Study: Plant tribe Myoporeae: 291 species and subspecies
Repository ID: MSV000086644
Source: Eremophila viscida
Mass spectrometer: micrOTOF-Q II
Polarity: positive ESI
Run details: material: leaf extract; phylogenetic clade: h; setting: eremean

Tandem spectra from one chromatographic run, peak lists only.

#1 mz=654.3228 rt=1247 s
m/e & Abundance \\
639.3644 & 2 \\
639.3035 & 4 \\
638.3115 & 21 \\
637.2973 & 43 \\
582.2264 & 4 \\
581.2491 & 8 \\
483.3441 & 2 \\
329.3291 & 18 \\
328.3225 & 100 \\
303.2336 & 3 \\
301.2202 & 4 \\
300.1891 & 4 \\
201.1607 & 2 \\
62.0582 & 3 \\

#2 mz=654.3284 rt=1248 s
m/e & Abundance \\
639.3304 & 9 \\
638.3121 & 34 \\
637.5499 & 10 \\
637.3068 & 100 \\
582.2368 & 9 \\
581.2401 & 24 \\
522.4468 & 10 \\
330.3531 & 5 \\
329.3283 & 23 \\
328.3216 & 98 \\
302.2245 & 5 \\
301.2425 & 6 \\
299.1970 & 6 \\
159.0779 & 4 \\

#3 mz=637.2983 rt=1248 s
m/e & Abundance \\
637.3045 & 100 \\
601.4152 & 9 \\
583.2435 & 6 \\
582.2432 & 33 \\
581.2407 & 88 \\
525.2606 & 5 \\
525.1844 & 10 \\
509.3398 & 5 \\
469.1824 & 6 \\
393.0888 & 7 \\
337.1118 & 5 \\
299.1945 & 5 \\
285.2184 & 5 \\
220.1790 & 5 \\

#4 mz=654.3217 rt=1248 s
m/e & Abundance \\
639.2866 & 8 \\
638.3170 & 50 \\
637.3007 & 100 \\
608.1578 & 6 \\
582.2432 & 9 \\
581.2445 & 26 \\
329.3296 & 17 \\
328.3225 & 93 \\
301.2191 & 6 \\
299.1979 & 6 \\
255.2148 & 7 \\
245.1521 & 7 \\
205.1399 & 6 \\
62.0579 & 6 \\

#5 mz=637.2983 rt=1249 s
m/e & Abundance \\
637.2971 & 100 \\
583.2499 & 11 \\
582.2382 & 18 \\
581.4315 & 5 \\
581.2410 & 74 \\
525.1754 & 5 \\
393.0928 & 6 \\
337.0119 & 5 \\
301.2153 & 10 \\
272.2123 & 5 \\

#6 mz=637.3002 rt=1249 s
m/e & Abundance \\
637.3033 & 100 \\
583.4167 & 5 \\
582.5187 & 5 \\
582.2490 & 21 \\
581.2428 & 64 \\
526.1877 & 5 \\
525.1789 & 6 \\
286.2278 & 6 \\
283.2106 & 5 \\
255.2134 & 4 \\
234.1454 & 4 \\
147.1125 & 5 \\

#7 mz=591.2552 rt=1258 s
m/e & Abundance \\
591.2562 & 100 \\
285.2742 & 5 \\
216.2219 & 4 \\
203.1784 & 4 \\
123.8804 & 5 \\

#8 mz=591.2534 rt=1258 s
m/e & Abundance \\
591.2606 & 100 \\
559.4309 & 5 \\
531.2207 & 4 \\
292.0905 & 4 \\
191.1129 & 5 \\
169.0146 & 4 \\

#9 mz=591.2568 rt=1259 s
m/e & Abundance \\
591.2581 & 100 \\
589.2321 & 5 \\
531.2632 & 5 \\
375.1552 & 5 \\
241.1792 & 5 \\

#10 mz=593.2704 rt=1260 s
m/e & Abundance \\
593.2733 & 100 \\
591.2623 & 26 \\
533.2425 & 4 \\
278.1684 & 2 \\
257.2203 & 2 \\

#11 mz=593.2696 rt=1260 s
m/e & Abundance \\
593.2716 & 100 \\
591.2543 & 10 \\
533.2460 & 3 \\
295.1949 & 2 \\

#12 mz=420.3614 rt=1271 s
m/e & Abundance \\
385.3236 & 17 \\
293.2783 & 15 \\
276.2827 & 5 \\
275.2720 & 15 \\
181.1597 & 5 \\
135.1136 & 7 \\
123.1148 & 6 \\
121.1003 & 9 \\
117.0542 & 100 \\
111.1124 & 5 \\
97.0993 & 7 \\
93.0542 & 26 \\
85.1023 & 7 \\
75.0437 & 9 \\
